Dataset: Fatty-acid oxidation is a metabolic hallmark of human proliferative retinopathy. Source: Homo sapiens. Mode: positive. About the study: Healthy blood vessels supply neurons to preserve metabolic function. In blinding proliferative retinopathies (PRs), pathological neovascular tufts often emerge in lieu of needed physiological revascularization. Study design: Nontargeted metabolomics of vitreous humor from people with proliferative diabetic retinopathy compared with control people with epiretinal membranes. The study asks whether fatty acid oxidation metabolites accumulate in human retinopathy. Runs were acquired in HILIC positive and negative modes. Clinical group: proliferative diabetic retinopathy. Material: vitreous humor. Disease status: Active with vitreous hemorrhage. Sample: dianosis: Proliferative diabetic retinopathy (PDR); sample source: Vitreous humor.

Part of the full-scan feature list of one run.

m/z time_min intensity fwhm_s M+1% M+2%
74.096 1.14 9.1e5 3 - -
233.027 1.14 4.1e5 7 - -
266.080 1.14 2.5e5 7 13 -
108.044 1.14 2.1e5 3 - -
497.100 1.14 1.7e5 6 - -
232.429 1.14 1.5e5 7 - -
514.127 1.14 1.2e5 6 - -
557.970 1.15 1.8e5 12 26 -
383.090 1.15 1.4e5 7 - -
96.044 1.16 5.6e5 2 - -
174.052 1.16 1.6e5 11 - -
274.057 1.16 1.2e5 8 - -
232.022 1.17 4.2e5 7 - -
263.041 1.17 1.8e5 7 - -
234.034 1.17 1.6e5 8 - -
83.060 1.17 1.4e6 3 - -
141.000 1.17 6.6e5 6 - -
421.081 1.17 4.9e5 6 18 3
110.071 1.17 3.4e5 2 - -
326.950 1.17 1.3e5 15 - -
262.038 1.19 1.9e6 7 - -
182.081 1.19 1.8e6 6 10 -
364.342 1.19 1.5e5 6 24 -
96.044 1.20 1.4e6 6 6 -
123.079 1.20 6.7e5 2 - -
254.009 1.20 6.3e5 15 - -
85.076 1.20 5.6e5 2 - -
108.044 1.20 2.7e5 7 - -
347.315 1.20 1.3e5 5 38 -
181.073 1.21 1.5e6 7 10 -
118.065 1.21 7.4e5 10 - -
336.311 1.21 1.5e5 5 21 -
206.166 1.21 1.2e5 11 - -
140.071 1.22 2.1e5 6 - -
319.284 1.22 1.8e5 5 21 -
140.107 1.23 1.3e6 13 - -
169.061 1.23 1.7e5 6 - -
109.052 1.24 7.6e5 8 - -
275.991 1.24 6.4e5 16 9 -
85.076 1.24 4.1e5 2 - -
139.063 1.24 3.8e5 6 9 -
190.017 1.24 3.6e5 8 9 -
214.053 1.24 1.2e5 5 - -
74.096 1.26 9.3e5 9 - -
228.196 1.27 1.1e6 63 - -
138.055 1.27 3.2e5 9 9 -
171.149 1.28 1.8e6 23 - -
85.076 1.28 4.1e5 2 - -
114.091 1.31 1.2e6 13 - -
350.085 1.37 1.6e5 3 13 -
114.091 1.38 1.1e6 2 - -
74.096 1.38 7.9e5 2 - -
123.092 1.38 7.1e5 2 - -
229.199 1.38 1.4e5 70 - -
85.076 1.39 6.0e5 2 - -
123.079 1.39 5.8e5 2 - -
82.052 1.39 5.6e5 2 - -
110.071 1.39 2.2e5 2 - -
81.045 1.39 2.0e5 4 - -
126.055 1.40 1.9e5 8 - -
338.342 1.40 1.7e5 37 - -
214.095 1.40 1.3e5 24 - -
140.107 1.41 1.3e6 7 - -
173.081 1.41 1.3e5 8 - -
274.023 1.43 1.8e5 9 - -
300.960 1.43 1.8e5 9 8 -
278.978 1.43 1.3e5 7 - -
82.052 1.44 5.4e5 3 - -
123.079 1.44 5.0e5 2 - -
85.076 1.44 4.1e5 2 - -
110.071 1.44 1.5e5 2 - -
200.972 1.47 1.2e5 37 - -
230.140 1.48 1.2e5 90 - -
223.988 1.51 8.4e5 10 - -
307.096 1.57 1.3e5 3 - -
85.076 1.58 7.7e5 2 - -
82.052 1.58 7.5e5 3 - -
123.079 1.58 6.2e5 3 - -
81.045 1.58 2.7e5 2 - -
110.071 1.58 1.9e5 2 - -
794.723 1.58 1.5e5 4 49 -
796.739 1.58 1.2e5 6 55 -
792.707 1.58 1.2e5 5 50 -
76.039 1.58 1.2e5 3 - -
646.525 1.58 1.6e5 4 39 -
219.174 1.60 1.2e6 2 - -
690.618 1.60 1.6e5 5 54 -
656.582 1.60 1.5e5 6 61 -
758.221 1.61 3.3e5 5 63 49
367.336 1.61 2.3e5 6 30 -
628.551 1.61 1.3e5 5 44 -
572.488 1.61 1.3e5 4 39 -
684.203 1.62 9.6e5 4 51 34
776.232 1.62 7.6e5 4 64 46
624.236 1.62 2.0e5 4 40 28
714.587 1.62 1.2e5 4 - -
186.076 1.63 5.3e5 5 12 -
515.413 1.63 4.2e5 4 33 -
244.079 1.63 3.5e5 4 - -
564.429 1.63 3.3e5 4 35 -
532.439 1.63 2.5e5 5 33 -
144.065 1.63 1.6e5 4 - -
656.226 1.63 1.4e5 4 55 36
702.213 1.64 1.2e6 4 61 36
516.426 1.64 4.8e5 4 34 -
544.457 1.64 3.5e5 4 32 -
462.146 1.64 3.1e5 5 22 -
708.511 1.64 2.3e5 4 46 -
73.715 1.64 2.2e5 4 - -
666.368 1.64 1.6e5 4 42 -
138.055 1.64 1.6e5 8 - -
628.194 1.65 1.5e6 3 44 29
204.087 1.65 8.2e5 7 8 -
638.336 1.65 5.5e5 4 33 -
488.394 1.65 3.2e5 5 29 -
680.480 1.65 1.7e5 5 45 -
582.207 1.65 1.6e5 3 38 -
482.405 1.65 1.2e5 76 - -
519.139 1.65 3.5e5 4 35 26
126.055 1.65 1.5e5 7 - -
546.400 1.65 1.4e5 7 - -
281.051 1.65 1.2e5 7 - -
554.176 1.66 7.8e5 3 41 26
355.070 1.66 7.0e5 5 22 15
682.363 1.66 5.6e5 4 38 -
447.347 1.66 4.5e5 5 30 -
224.063 1.66 1.9e5 6 - -
427.378 1.66 1.4e5 5 - -
468.389 1.66 1.3e5 4 - -
223.063 1.67 1.5e6 5 5 10
445.120 1.67 1.5e6 6 27 18
419.315 1.67 1.4e6 5 25 3
372.100 1.67 8.7e5 6 8 12
371.315 1.67 7.9e5 5 24 -
70.810 1.67 5.2e5 4 - -
433.331 1.67 2.6e5 5 34 -
429.088 1.67 2.3e5 7 25 -
72.702 1.67 2.2e5 4 - -
409.183 1.67 2.1e5 4 - -
70.810 1.67 2.1e5 4 - -
429.373 1.67 1.8e5 6 - -
299.062 1.67 1.7e5 8 - -
382.343 1.67 1.4e5 4 - -
537.149 1.67 1.2e5 3 - -
322.077 1.67 1.2e5 6 - -
336.326 1.67 1.2e5 8 - -
659.287 1.68 2.1e5 6 36 -
431.179 1.68 1.7e5 5 - -
436.342 1.68 1.2e5 4 - -
297.082 1.69 6.8e5 5 - -
149.045 1.69 5.3e5 4 - -
71.086 1.69 3.6e5 5 - -
190.071 1.69 3.4e5 4 - -
463.130 1.69 2.3e5 3 32 -
377.269 1.69 2.2e5 4 - -
113.132 1.69 1.8e5 5 - -
474.379 1.69 1.6e5 7 - -
298.082 1.69 1.5e5 4 - -
167.055 1.69 1.4e5 3 - -
377.229 1.70 7.4e5 4 19 -
531.274 1.70 5.4e5 5 39 -
247.133 1.70 2.8e5 5 - -
99.117 1.70 2.1e5 5 - -
473.318 1.70 2.1e5 4 - -
399.347 1.70 1.2e5 8 - -
437.435 1.70 1.2e5 4 - -
473.281 1.71 1.3e6 3 28 -
403.232 1.71 3.9e5 4 23 -
395.388 1.71 2.1e5 4 - -
329.159 1.71 1.9e5 5 - -
403.305 1.71 1.9e5 5 - -
577.482 1.71 1.7e5 5 - -
315.253 1.71 1.6e5 4 - -
420.332 1.72 1.1e6 4 20 -
462.210 1.72 3.2e5 4 35 -
353.121 1.72 2.9e5 4 - -
413.266 1.72 1.8e5 6 - -
409.201 1.72 1.8e5 4 - -
584.252 1.72 1.6e5 4 - -
423.383 1.72 1.4e5 5 - -
313.274 1.72 4.7e5 6 19 -
788.287 1.72 4.1e5 4 43 -
584.263 1.72 3.4e5 4 - -
263.237 1.72 3.3e5 8 - -
353.341 1.72 3.1e5 4 - -
361.222 1.72 1.8e5 3 - -
389.268 1.72 1.4e5 5 - -
325.310 1.72 1.3e5 5 - -
190.050 1.73 1.2e6 5 12 -
251.047 1.73 1.2e6 4 16 -
223.096 1.73 1.2e6 4 10 -
556.275 1.73 1.1e6 4 29 -
299.258 1.73 9.9e5 5 21 -
287.222 1.73 9.8e5 4 19 -
171.138 1.73 9.4e5 6 11 -
281.247 1.73 9.3e5 6 18 -
467.227 1.73 8.7e5 4 25 -
304.248 1.73 8.2e5 4 - -
313.143 1.73 7.5e5 4 16 -
668.255 1.73 5.5e5 4 35 -
585.270 1.73 3.0e5 4 - -
285.242 1.73 2.7e5 5 - -
121.028 1.73 2.7e5 5 - -
259.190 1.73 2.6e5 6 - -
293.175 1.73 2.6e5 6 - -
297.279 1.73 2.4e5 6 - -
299.139 1.73 2.3e5 4 - -
381.336 1.73 2.3e5 5 - -
317.115 1.73 2.0e5 5 - -
265.252 1.73 1.5e5 7 - -
439.378 1.73 1.5e5 5 - -
604.405 1.73 1.4e5 3 - -
421.367 1.73 1.3e5 6 - -
323.294 1.73 1.3e5 6 - -
393.336 1.73 1.2e5 4 - -
149.230 1.73 1.2e5 3 - -
365.341 1.73 1.2e5 4 - -
321.279 1.73 1.2e5 6 - -
395.206 1.74 1.5e6 6 21 -
489.211 1.74 9.3e5 4 28 -
311.294 1.74 5.9e5 4 25 -
301.141 1.74 4.8e5 5 - -
283.263 1.74 4.6e5 5 - -
289.237 1.74 3.7e5 4 - -
91.054 1.74 2.9e5 4 - -
546.233 1.74 2.6e5 4 - -
512.285 1.74 2.5e5 4 - -
294.206 1.74 2.4e5 4 - -
511.194 1.74 2.2e5 4 - -
475.297 1.74 2.2e5 3 - -
369.125 1.74 2.2e5 3 - -
397.331 1.74 2.0e5 5 - -
596.234 1.74 1.9e5 4 - -
407.315 1.74 1.8e5 6 - -
337.143 1.74 1.7e5 3 - -
379.320 1.74 1.5e5 8 - -
285.221 1.74 1.5e5 7 - -
309.279 1.74 1.4e5 8 - -
441.321 1.74 1.4e5 5 - -
253.252 1.74 1.4e5 6 - -
590.390 1.74 1.2e5 3 - -
123.080 1.75 8.6e5 5 - -
343.154 1.75 5.6e5 4 23 -
105.033 1.75 2.9e5 6 - -
505.183 1.75 2.7e5 4 - -
365.305 1.75 1.3e5 5 - -
157.122 1.75 1.2e5 14 - -
369.300 1.75 1.2e5 3 - -
411.310 1.75 1.2e5 4 - -
324.217 1.75 1.2e5 4 - -
321.166 1.76 1.2e6 4 13 8
327.078 1.76 8.0e5 4 17 -
339.289 1.76 3.1e5 4 - -
156.138 1.76 3.0e5 5 - -
353.138 1.76 3.0e5 4 - -
149.020 1.76 2.7e5 4 - -
221.117 1.76 2.6e5 5 - -
265.143 1.76 2.3e5 15 - -
528.223 1.76 1.5e5 3 - -
295.263 1.76 1.5e5 8 - -
521.420 1.76 1.3e5 5 - -
269.247 1.77 1.4e6 4 17 -
116.053 1.77 1.2e6 6 - -
446.238 1.77 5.9e5 5 21 -
378.212 1.77 5.9e5 7 17 -
504.280 1.77 5.4e5 5 30 -
255.232 1.77 5.1e5 5 - -
207.174 1.77 4.0e5 9 - -
253.216 1.77 3.9e5 7 - -
287.237 1.77 3.4e5 5 - -
271.227 1.77 2.5e5 4 - -
233.190 1.77 2.3e5 14 - -
337.273 1.77 2.3e5 8 - -
307.263 1.77 2.2e5 6 - -
305.247 1.77 2.1e5 7 - -
562.322 1.77 1.8e5 4 - -
351.289 1.77 1.5e5 6 - -
237.221 1.77 1.5e5 8 - -
174.128 1.77 1.4e5 5 - -
297.058 1.77 1.4e5 3 - -
518.260 1.77 1.3e5 4 - -
254.211 1.77 1.3e5 6 - -
257.190 1.77 1.2e5 5 - -
442.171 1.78 1.1e6 5 28 -
281.102 1.78 7.1e5 4 - -
297.242 1.78 6.6e5 7 19 -
241.216 1.78 6.5e5 5 17 -
578.259 1.78 6.0e5 5 39 -
273.185 1.78 3.8e5 5 - -
425.144 1.78 2.5e5 4 - -
583.215 1.78 2.0e5 3 - -
277.180 1.78 1.9e5 13 - -
370.149 1.78 1.7e5 4 - -
293.247 1.78 1.7e5 8 - -
385.295 1.78 1.7e5 5 - -
303.232 1.78 1.5e5 8 - -
183.174 1.78 1.5e5 10 - -
211.205 1.78 1.5e5 6 - -
325.274 1.78 1.5e5 5 - -
383.279 1.78 1.4e5 4 - -
311.258 1.78 1.4e5 9 - -
327.253 1.78 1.4e5 9 - -
284.222 1.78 1.4e5 3 - -
553.389 1.78 1.3e5 3 - -
301.216 1.78 1.3e5 5 - -
261.221 1.78 1.2e5 5 - -
253.180 1.78 7.7e5 9 19 -
167.034 1.78 6.3e5 10 - -
355.284 1.78 3.1e5 5 - -
734.276 1.78 3.0e5 4 - -
137.132 1.78 2.9e5 11 - -
316.212 1.78 2.6e5 8 - -
206.154 1.78 2.5e5 4 - -
291.232 1.78 2.5e5 6 - -
143.107 1.78 2.2e5 14 - -
235.205 1.78 2.1e5 7 - -
309.242 1.78 2.1e5 6 - -
323.258 1.78 1.9e5 8 - -
367.284 1.78 1.7e5 5 - -
225.221 1.78 1.4e5 8 - -
193.195 1.78 1.4e5 8 - -
225.091 1.78 1.3e5 3 - -
251.237 1.78 1.3e5 6 - -
413.217 1.79 1.9e6 4 23 -
295.227 1.79 1.0e6 6 20 -
149.060 1.79 9.9e5 5 - -
341.196 1.79 6.0e5 9 23 -
614.244 1.79 5.3e5 4 23 -
430.243 1.79 4.6e5 6 25 -
362.217 1.79 4.4e5 9 - -
279.232 1.79 4.3e5 10 - -
273.221 1.79 4.1e5 7 26 -
502.264 1.79 3.5e5 7 29 -
225.185 1.79 3.5e5 10 - -
267.232 1.79 3.2e5 8 - -
269.190 1.79 2.2e5 5 - -
597.217 1.79 2.1e5 4 - -
177.054 1.79 2.0e5 6 - -
325.237 1.79 1.8e5 7 - -
485.238 1.79 1.6e5 5 - -
155.143 1.79 1.2e5 9 - -
502.243 1.80 1.5e6 4 26 -
289.216 1.80 5.7e5 5 22 -
313.237 1.80 5.7e5 5 20 -
330.264 1.80 4.2e5 4 - -
270.279 1.80 3.8e5 4 - -
277.216 1.80 3.2e5 8 - -
271.205 1.80 2.7e5 6 - -
315.195 1.80 2.3e5 4 - -
361.237 1.80 2.1e5 8 - -
283.227 1.80 2.0e5 7 - -
492.223 1.80 2.0e5 3 - -
249.221 1.80 1.7e5 9 - -
507.199 1.80 1.5e5 2 - -
177.164 1.80 1.5e5 13 - -
113.079 1.80 1.4e5 3 - -
189.164 1.80 1.3e5 12 - -
341.268 1.80 1.2e5 9 - -
227.200 1.81 1.0e6 5 14 -
317.196 1.81 7.2e5 4 18 -
457.277 1.81 6.7e5 6 19 -
473.251 1.81 6.3e5 6 27 -
435.201 1.81 3.8e5 4 - -
213.185 1.81 3.6e5 6 - -
251.200 1.81 3.6e5 9 - -
239.200 1.81 3.5e5 8 - -
151.148 1.81 3.1e5 11 - -
480.353 1.81 3.1e5 4 - -
283.079 1.81 2.9e5 4 - -
281.211 1.81 2.4e5 8 - -
165.164 1.81 2.4e5 9 - -
293.211 1.81 2.3e5 8 - -
287.200 1.81 1.8e5 6 - -
205.195 1.81 1.8e5 9 - -
195.174 1.81 1.7e5 10 - -
289.252 1.81 1.6e5 7 - -
353.268 1.81 1.5e5 8 - -
339.253 1.81 1.5e5 6 - -
355.248 1.81 1.3e5 5 - -
307.227 1.81 1.3e5 8 - -
305.211 1.81 1.2e5 9 - -
180.102 1.82 6.7e5 4 - -
194.117 1.82 5.2e5 4 - -
324.196 1.82 4.5e5 4 - -
191.179 1.82 3.9e5 8 - -
255.195 1.82 3.7e5 6 - -
265.216 1.82 3.3e5 7 - -
285.206 1.82 2.9e5 7 - -
269.211 1.82 2.8e5 8 - -
311.221 1.82 2.3e5 9 - -
223.205 1.82 2.2e5 7 - -
436.254 1.82 1.5e5 10 - -
294.155 1.82 1.5e5 4 - -
341.232 1.82 1.4e5 7 - -
302.232 1.82 1.4e5 4 - -
219.195 1.83 1.6e6 4 13 23
322.180 1.83 1.1e6 3 23 -
267.195 1.83 1.1e6 7 16 -
209.190 1.83 4.2e5 6 - -
127.112 1.83 3.3e5 14 - -
